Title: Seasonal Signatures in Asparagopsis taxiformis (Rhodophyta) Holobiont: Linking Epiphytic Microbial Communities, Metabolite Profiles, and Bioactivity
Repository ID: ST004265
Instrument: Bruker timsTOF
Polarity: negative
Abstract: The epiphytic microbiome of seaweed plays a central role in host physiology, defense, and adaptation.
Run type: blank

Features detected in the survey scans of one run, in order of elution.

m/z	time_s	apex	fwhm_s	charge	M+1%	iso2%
103.9199	16	1.8e3	17	-	-	-
288.8872	20	1.2e3	8	-	-	-
180.9256	29	1.6e3	9	-	-	-
564.7908	30	1.9e3	4	-	-	-
416.8408	31	1.7e3	11	-	-	-
350.8700	32	1.8e3	19	-	-	-
436.8427	32	1.3e3	8	-	-	-
204.9130	33	1.8e3	53	-	-	-
370.8723	33	1.6e3	22	-	-	-
288.8881	33	1.2e3	4	-	-	-
205.9752	34	1.7e3	5	-	-	-
244.9060	34	1.7e3	5	-	-	-
190.9885	34	1.3e3	6	-	-	-
224.9156	40	1.7e3	136	-	-	-
270.9424	40	1.6e3	25	-	-	-
115.9727	46	1.6e3	14	-	-	-
201.0259	52	1.3e3	8	-	-	-
270.9422	59	1.5e3	16	-	-	-
310.8772	61	1.3e3	12	-	-	-
201.0254	64	1.2e3	7	-	-	-
244.9058	64	1.1e3	9	-	-	-
204.9703	65	1.5e3	15	-	-	-
172.9579	65	1.5e3	17	-	-	-
132.9227	68	1.2e3	13	-	-	-
201.0252	74	1.3e3	24	-	-	-
350.8688	79	1.4e3	25	-	-	-
172.9578	82	1.8e3	40	-	-	-
244.9056	84	1.2e3	20	-	-	-
204.9705	86	1.5e3	13	-	-	-
204.9128	92	1.3e3	16	-	-	-
270.9423	94	1.4e3	14	-	-	-
288.8871	95	1.1e3	21	-	-	-
115.9725	101	1.2e3	13	-	-	-
204.9128	102	1.3e3	16	-	-	-
204.9705	103	1.2e3	21	-	-	-
201.0253	105	1.4e3	6	-	-	-
350.8699	115	1.3e3	33	-	-	-
204.9134	117	1.3e3	8	-	-	-
132.9227	123	1.2e3	13	-	-	-
270.9420	125	1.5e3	18	-	-	-
